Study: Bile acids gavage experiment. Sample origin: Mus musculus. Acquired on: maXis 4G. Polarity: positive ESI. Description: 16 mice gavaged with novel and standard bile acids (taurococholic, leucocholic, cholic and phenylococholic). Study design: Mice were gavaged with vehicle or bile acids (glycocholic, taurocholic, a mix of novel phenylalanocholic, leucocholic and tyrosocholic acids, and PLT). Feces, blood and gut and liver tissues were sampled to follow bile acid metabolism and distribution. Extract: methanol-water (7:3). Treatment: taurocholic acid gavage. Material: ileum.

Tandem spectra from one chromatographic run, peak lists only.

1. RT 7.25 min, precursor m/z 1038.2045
30-100% at m/z 524.3698	525.3750	546.3513	547.3516.
0-10% at m/z 184.0733	506.3593	526.3771	546.2742	548.3552	1027.6741.

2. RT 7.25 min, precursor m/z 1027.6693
30-100% at m/z 546.3509.
10-30% at m/z 524.3718	547.3535.
0-10% at m/z 104.1117	184.0743	487.2828	525.3767	548.2938	548.3559.

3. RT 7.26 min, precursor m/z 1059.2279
30-100% at m/z 524.3674	525.3732	546.3489	1047.7340.
10-30% at m/z 547.3554	1048.7421	1049.7385.
0-10% at m/z 97.0661	104.1131	201.1301	483.3352	506.3551	508.3175	526.3196	526.3627	529.3727	547.3074	548.2928	548.3627	627.4642	1047.6277	1050.7406.

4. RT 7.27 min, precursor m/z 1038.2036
30-100% at m/z 524.3701	546.3497	547.3572.
10-30% at m/z 525.3781.
0-10% at m/z 104.1145	422.2638	508.3382	509.3416	510.3163	512.3217	526.3182	526.3627	527.3223	548.3550	549.3036	558.3155	1027.6620.

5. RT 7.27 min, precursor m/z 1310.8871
30-100% at m/z 524.3676	1047.7343.
10-30% at m/z 525.3701	1048.7377.
0-10% at m/z 526.3772	546.3495	547.3610	1049.6597	1049.7395	1050.7123	1050.7570.

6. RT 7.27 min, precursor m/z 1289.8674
30-100% at m/z 524.3679.
10-30% at m/z 525.3716	1047.7419.
0-10% at m/z 526.3762	546.3494	1005.6821	1006.7092	1007.6658	1048.7366	1049.6735	1049.7361.

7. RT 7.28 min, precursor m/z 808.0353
30-100% at m/z 524.3674	546.3531.
10-30% at m/z 104.1115	184.0736	547.3529.
0-10% at m/z 105.1150	185.0869	341.3024	465.3245	482.3208	487.2826	507.3628	524.3077	525.3769	526.3074	538.3861	548.3057	548.3560	627.3417.

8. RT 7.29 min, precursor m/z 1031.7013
30-100% at m/z 524.3694.
10-30% at m/z 508.3351	525.3730	546.3517.
0-10% at m/z 104.1107	184.0737	367.3165	490.3293	504.3050	509.3483	526.3032	526.3745	547.3547	548.2896	549.2971.

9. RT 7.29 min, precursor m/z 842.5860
30-100% at m/z 546.3490.
10-30% at m/z 104.1101	487.2752	547.3528.
0-10% at m/z 488.2789	548.3533.

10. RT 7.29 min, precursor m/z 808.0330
30-100% at m/z 524.3712	546.3511	547.3570.
10-30% at m/z 104.1116	184.0748	487.2769	525.3722.
0-10% at m/z 367.3119	421.2689	454.0416	461.2503	508.3163	526.2638	526.3306	526.4005	546.1631	548.3586	804.5198.

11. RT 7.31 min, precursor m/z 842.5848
30-100% at m/z 546.3499.
10-30% at m/z 104.1105	487.2784	547.3523.
0-10% at m/z 488.2817	548.3516.

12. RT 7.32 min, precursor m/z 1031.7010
30-100% at m/z 508.3339	524.3697	546.3472.
10-30% at m/z 104.1111	184.0699	341.3009	504.3020	509.3430	525.3732	547.3558	548.2962.
0-10% at m/z 367.3169	421.2560	482.3102	487.2704	490.3270	491.3393	505.3001	526.3055	526.3693	548.3571	549.2993.

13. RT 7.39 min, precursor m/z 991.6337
30-100% at m/z 466.3268	524.3675.
10-30% at m/z 341.3028	467.3301	526.3091.
0-10% at m/z 106.0539	184.0746	260.0483	294.3123	312.3250	342.3018	421.2666	448.3188	468.3366	508.2957	525.3700	526.3696	527.3128.

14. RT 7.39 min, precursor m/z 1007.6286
30-100% at m/z 341.3009	482.3228	483.3230	524.3702.
10-30% at m/z 464.3110	465.3067	525.3697	526.3063	546.3457.
0-10% at m/z 106.0527	184.0770	341.2617	342.3004	421.2638	466.3231	484.3264	485.3373	526.3813	527.3153	547.3464	548.2877	550.3776.

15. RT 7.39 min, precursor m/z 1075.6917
30-100% at m/z 548.2939	550.3839.
10-30% at m/z 546.3511	549.2979	551.3864.
0-10% at m/z 104.1103	184.0712	207.9990	341.2984	443.2579	462.2601	466.3287	467.3292	487.2799	508.3044	524.3653	525.3711	526.3109	547.3581	550.3079	552.3878	610.3708.

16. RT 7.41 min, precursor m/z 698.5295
30-100% at m/z 346.2688.
10-30% at m/z 347.2733	375.2491.
0-10% at m/z 348.2758	376.2533.

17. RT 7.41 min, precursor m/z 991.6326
30-100% at m/z 466.3250	524.3688.
10-30% at m/z 341.3017	342.3034	467.3317	468.3401	525.3672	526.3088.
0-10% at m/z 106.0555	155.0135	261.2191	294.3116	353.2643	354.2721	421.2696	423.2858	448.3163	469.3467	508.3023	527.3226	548.2964	564.2618.

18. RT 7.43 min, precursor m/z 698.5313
30-100% at m/z 346.2692	375.2495.
10-30% at m/z 347.2727.
0-10% at m/z 184.0769	347.2267	348.2566	376.2480.

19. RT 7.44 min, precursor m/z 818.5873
30-100% at m/z 466.3262.
10-30% at m/z 184.0744	294.3147	312.3236	448.3124	467.3309.
0-10% at m/z 142.0266	155.0099	198.0540	261.2220	295.3155	313.3267	353.2692	392.2846	413.3369	425.2926	449.3158	467.2364	468.3399	552.2315	570.2313	582.2311.

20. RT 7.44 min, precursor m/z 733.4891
30-100% at m/z 375.2512	376.2527	377.2570	378.2580.
10-30% at m/z 184.0745	261.2177	353.2649	409.1850.
0-10% at m/z 163.1485	243.2112	313.0996	335.2567	379.1698	379.2529	381.1576	381.2112	382.2205	406.1752	407.1877	410.1938	411.1866	731.6053.

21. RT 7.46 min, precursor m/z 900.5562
30-100% at m/z 546.3509	548.2944.
10-30% at m/z 104.1116	341.3043	461.2627	547.3531	549.2949.
0-10% at m/z 106.0512	207.9955	342.3075	410.1904	421.2668	443.2502	462.2693	487.2863	508.3000	526.3159	546.2733	550.3010.

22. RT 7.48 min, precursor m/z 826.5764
30-100% at m/z 341.3020	421.2704.
10-30% at m/z 106.0548	342.3065	422.2724	508.3053	526.3127.
0-10% at m/z 88.0446	106.0376	155.0139	173.0223	184.0731	186.0186	260.0551	267.2696	354.2952	375.2473	471.2459	472.2464	509.3073	527.3174.

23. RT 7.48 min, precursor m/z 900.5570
30-100% at m/z 546.3538	548.2928	549.2947.
10-30% at m/z 207.9969	341.3007	461.2598	547.3525.
0-10% at m/z 88.0438	104.1100	106.0514	155.0145	342.3132	354.2913	421.2690	443.2471	444.2502	462.2659	483.3331	487.2761	488.2802	508.3053	550.2910.

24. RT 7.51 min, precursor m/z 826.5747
30-100% at m/z 341.3038	342.3062	421.2686.
10-30% at m/z 106.0546	471.2425	508.2976	509.3088	526.3174	527.3181.
0-10% at m/z 155.0106	173.0226	184.0781	186.0166	242.0452	260.0512	349.1901	354.2942	375.2530	422.2714	473.2670	476.3271	528.3069.

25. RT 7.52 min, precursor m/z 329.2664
30-100% at m/z 91.0593	93.0749	95.0900	107.0904	121.1042	135.1192.
10-30% at m/z 79.0616	81.0751	96.0941	97.0682	97.1062	108.0912	109.1053	111.0830	123.1208	136.1247	149.1348	163.1497	219.2077	237.2188.
0-10% at m/z 77.0439	139.1112.

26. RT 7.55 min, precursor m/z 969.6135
30-100% at m/z 341.3006	421.2699	508.3010	526.3129	548.2964.
10-30% at m/z 106.0523	260.0532	342.3053	354.2998	422.2697	524.3722	527.3223.
0-10% at m/z 88.0442	104.1099	155.0149	186.0226	343.3077	355.2986	461.2613	488.2704	509.3017	546.3534.

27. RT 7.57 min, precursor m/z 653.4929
30-100% at m/z 325.2325	351.2484.
10-30% at m/z 326.2370	352.2550.
0-10% at m/z 121.1053	321.2378	322.2423	323.1498	323.2502	324.2571	325.1394.

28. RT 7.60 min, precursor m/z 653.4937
30-100% at m/z 325.2354	351.2504.
10-30% at m/z 219.2116	237.2186	311.2589	321.2386	322.2376	352.2498.
0-10% at m/z 107.0882	111.1196	121.1052	135.1160	184.0740	214.1445	220.2138	312.3045	321.1802	322.1827	323.2270	325.1689	326.2385	327.2234.

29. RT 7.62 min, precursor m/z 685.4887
30-100% at m/z 351.2492	352.2523	353.2543	354.2576.
10-30% at m/z 219.2121	237.2199	311.2578	385.1875.
0-10% at m/z 123.1211	149.1312	238.2281	312.2605	329.2681	355.2569	357.2295	357.7306	358.2291	382.1918	383.1910	386.1863	387.1843	388.1835.

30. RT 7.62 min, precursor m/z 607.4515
30-100% at m/z 165.0922	337.2333	607.4496.
10-30% at m/z 95.0899	338.2427	341.3001.
0-10% at m/z 113.0615	137.0630	172.1004	190.0705	215.1191	232.9913	246.9886	267.9991	271.2174	279.1149	279.2339	293.2020	313.2750	327.2364	341.2298	463.2711.

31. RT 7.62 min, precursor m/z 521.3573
30-100% at m/z 184.0742.
10-30% at m/z 104.1117	341.3052	385.1871.
0-10% at m/z 155.0117	185.0751	219.2101	237.2206	245.0296	258.1091	311.2539	327.1572	339.2832	343.1362	387.1814	506.3612.

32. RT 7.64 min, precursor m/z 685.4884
30-100% at m/z 351.2489	352.2515	353.2537	354.2570.
10-30% at m/z 237.2210	311.2539	385.1872	387.1817.
0-10% at m/z 135.1181	219.2095	238.2213	255.2280	312.2595	329.2693	355.2608	357.2262	358.2276	383.1886	385.1435	386.1876	388.1888.

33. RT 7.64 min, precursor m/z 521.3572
30-100% at m/z 104.1107	184.0739.
0-10% at m/z 86.0985	109.1007	135.1154	219.2104	237.2169	238.2204	245.0301	258.1126	259.0427	311.2496	339.2877	341.3054	385.1837	386.1920	387.1878	388.1828	506.3587.

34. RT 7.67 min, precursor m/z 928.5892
30-100% at m/z 341.3030	421.2673	526.3110.
10-30% at m/z 106.0538	342.3056	508.3004	527.3138.
0-10% at m/z 88.0449	155.0078	173.0219	186.0177	242.0418	260.0516	267.2628	343.3065	354.2961	355.2977	422.2744	509.3044	528.3242.

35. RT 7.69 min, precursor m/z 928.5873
30-100% at m/z 341.3040	421.2703	526.3134.
10-30% at m/z 106.0548	155.0106	342.3066	508.2997	527.3158.
0-10% at m/z 88.0436	173.0257	242.0403	260.0520	267.2633	271.1641	343.3128	354.2959	355.3017	422.2740	509.2980	524.3401	528.3086	548.2964.

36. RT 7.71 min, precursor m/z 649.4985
30-100% at m/z 321.2370	322.2681	351.2476.
10-30% at m/z 184.0759	322.2422.
0-10% at m/z 119.0904	211.0442	214.1427	269.1294	293.1317	322.2061	323.2747	324.2725	325.1955	325.2251	339.2880	341.3049	351.1720	352.2636	647.3444.

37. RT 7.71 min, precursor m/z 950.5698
30-100% at m/z 548.2953	549.2970.
10-30% at m/z 341.3055	546.3500	547.3616.
0-10% at m/z 106.0511	207.9976	297.1732	421.2779	422.2698	425.2655	461.2209	461.2635	462.2661	487.2761	508.3011	524.3704	525.3721	526.3102	530.2805	548.2042	623.2952.

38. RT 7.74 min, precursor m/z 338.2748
30-100% at m/z 81.0757	91.0582	95.0900	105.0739	109.1050.
10-30% at m/z 79.0607	93.0740	107.0903	110.1101	119.0892	121.1035	133.1046	135.1189	147.1184.
0-10% at m/z 77.0446	96.0942	97.0678	97.1059	103.0592	120.0949	123.1183	161.1352.

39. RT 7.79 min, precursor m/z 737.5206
30-100% at m/z 377.2631	378.2674	379.2707.
10-30% at m/z 263.2368	380.2726	383.2414	384.2434.
0-10% at m/z 184.0748	245.2266	252.1304	253.1275	264.2404	337.2719	381.2870	383.7448	384.3000	385.2010	385.2386	385.7403	409.2005	411.2008	413.1933.

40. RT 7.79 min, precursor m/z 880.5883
30-100% at m/z 341.3031	421.2697	526.3114.
10-30% at m/z 106.0542	155.0126	342.3046	508.2996	527.3140.
0-10% at m/z 88.0453	173.0229	186.0157	242.0436	260.0502	261.0535	267.2668	343.3045	343.3258	354.3000	355.2997	422.2725	509.3170	528.3169.

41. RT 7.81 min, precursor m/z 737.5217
30-100% at m/z 377.2636	378.2682	379.2710	380.2728.
10-30% at m/z 184.0730	263.2354	383.2417	386.2601	411.2014.
0-10% at m/z 150.0629	163.1514	245.2322	246.2251	264.2370	299.0743	337.2730	383.7483	384.2330	384.7466	386.7308	412.1986	734.5538.

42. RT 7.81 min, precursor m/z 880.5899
30-100% at m/z 341.3026	421.2708.
10-30% at m/z 106.0547	342.3047	508.2986	526.3116.
0-10% at m/z 155.0145	173.0271	183.0415	242.0439	260.0523	267.2643	283.0162	343.3066	354.2964	421.2148	422.2773	423.2757	461.2672	509.3036	527.3181.

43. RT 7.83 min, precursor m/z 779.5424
30-100% at m/z 401.2629	425.2650	426.2670.
10-30% at m/z 169.0266	182.0802	184.0728	313.2709	337.2726	338.2732	377.2623	425.2142	427.2774.
0-10% at m/z 136.0788	165.0525	170.0337	183.0874	339.2766	378.2729	402.2680	407.2533	421.3110	428.2896.

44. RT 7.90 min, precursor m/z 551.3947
30-100% at m/z 184.0737.
10-30% at m/z 104.1098	185.0806	367.3196	374.2560.
0-10% at m/z 99.0487	109.1036	116.0725	128.0370	183.0553	194.1162	207.9990	355.2113	379.0944	443.2511.

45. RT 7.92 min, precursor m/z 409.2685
30-100% at m/z 113.0040	169.0273.
10-30% at m/z 95.0906	106.0783	131.0872.
0-10% at m/z 91.0631	92.0660	107.0908	132.0913	133.1035	134.0795	135.1236	139.0203	145.1030	147.1174	155.0087	170.0273	170.9798	172.1214	185.1295	237.1809	262.1886.

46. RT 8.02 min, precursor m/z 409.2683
30-100% at m/z 104.0571	113.0042	133.0351	150.0597	169.0275.
10-30% at m/z 95.0911	102.0603	105.0736	364.2831.
0-10% at m/z 79.0609	83.0929	94.9937	131.0115	133.1068	147.1212	155.0126	184.0744	219.9330	237.1116	318.2800	345.3118	385.1734.

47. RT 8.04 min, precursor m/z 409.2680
30-100% at m/z 113.0044	169.0274.
10-30% at m/z 104.0584	133.0363	150.0611.
0-10% at m/z 87.1044	95.0477	102.0605	107.0912	109.1086	114.0050	121.1007	131.0116	131.0808	139.0129	143.0593	149.1330	170.0249	175.1499	193.0348	364.2857	396.1479.

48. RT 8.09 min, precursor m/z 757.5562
30-100% at m/z 184.0743	377.2644	403.2792.
10-30% at m/z 378.2687	404.2828.
0-10% at m/z 401.2644	402.2878	405.2855.

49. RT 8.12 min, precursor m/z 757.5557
30-100% at m/z 184.0744	377.2654	403.2802.
10-30% at m/z 404.2835.
0-10% at m/z 166.0897	185.0763	378.2670	405.2867	424.2761	425.2866	431.2496.

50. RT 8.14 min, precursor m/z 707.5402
30-100% at m/z 377.2636.
10-30% at m/z 184.0744	378.2674.
0-10% at m/z 185.0786	353.2652	376.2810.

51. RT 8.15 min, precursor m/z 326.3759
30-100% at m/z 186.2224	326.3750.
10-30% at m/z 184.2077	187.2247.

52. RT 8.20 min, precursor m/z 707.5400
30-100% at m/z 377.2638.
10-30% at m/z 353.2637	378.2672.
0-10% at m/z 354.2676	379.2720.

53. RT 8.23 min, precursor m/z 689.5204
30-100% at m/z 353.2635	354.2682	355.2705.
10-30% at m/z 356.2723.
0-10% at m/z 239.2323	263.2296	265.2483	313.2690	314.2809	339.2924	354.2242	357.2558	363.2838	479.2475.

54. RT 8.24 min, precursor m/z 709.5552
30-100% at m/z 353.2644	379.2798.
10-30% at m/z 354.2680	377.2645	380.2833.
0-10% at m/z 355.2706	378.2676	381.2857.

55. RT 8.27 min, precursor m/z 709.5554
30-100% at m/z 353.2643	379.2793.
10-30% at m/z 354.2667	380.2828.
0-10% at m/z 355.2705	377.2610.

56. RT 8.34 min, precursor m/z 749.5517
30-100% at m/z 379.2808	393.2593.
10-30% at m/z 184.0746	339.2866	394.2624.
0-10% at m/z 311.2533	340.2928	377.2641	380.2816	393.1956	395.2596.

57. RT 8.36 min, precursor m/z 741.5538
30-100% at m/z 379.2794	380.2818	381.2845.
10-30% at m/z 382.2881.
0-10% at m/z 265.2506	383.2863	385.2545	413.2175.

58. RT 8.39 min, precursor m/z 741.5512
30-100% at m/z 379.2802	380.2833	381.2859.
10-30% at m/z 382.2883.
0-10% at m/z 265.2514	339.2891	413.2185	415.2144.

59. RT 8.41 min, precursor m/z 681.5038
30-100% at m/z 325.2095.
10-30% at m/z 326.2144	379.2852.
0-10% at m/z 116.0756	139.0732	142.0686	145.1307	184.0760	193.0823	199.1445	260.0703	261.1377	324.1927	325.1507	327.2260	380.2833	601.4458	679.3977.

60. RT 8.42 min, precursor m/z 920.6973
30-100% at m/z 265.2522	357.2986	385.2590	385.7598	386.2620	413.2189	414.2231	415.2084	563.4113	563.9064	564.4133	564.9031.
10-30% at m/z 265.2239	266.2581	339.2859	340.2875	358.2954	387.2505	416.2191	565.4003	769.4980	771.5273.

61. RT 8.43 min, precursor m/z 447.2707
30-100% at m/z 136.0780	165.0561.
10-30% at m/z 119.0494	123.0475	147.0451	182.0822	379.2874.
0-10% at m/z 86.1016	95.0920	113.0086	120.0556	134.9895	135.0869	137.0755	153.0567	155.0195	167.0608	204.1467.

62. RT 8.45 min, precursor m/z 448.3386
30-100% at m/z 136.0784	165.0570.
10-30% at m/z 119.0539	123.0493	147.0462	182.0807.
0-10% at m/z 90.9814	91.0578	95.0893	98.9866	124.0527	137.0587	137.0801	166.0605	182.1318	183.0434	183.0902	379.2785.

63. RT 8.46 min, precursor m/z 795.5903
30-100% at m/z 436.2816	439.3015	440.3039.
10-30% at m/z 183.0461	184.0733	313.2743	379.2815	380.2791	437.2817.
0-10% at m/z 112.9979	127.0386	155.0114	187.0422	191.1333	267.2700	339.2713	339.2976	421.2673	437.1906	438.3049	441.3018	443.2761.
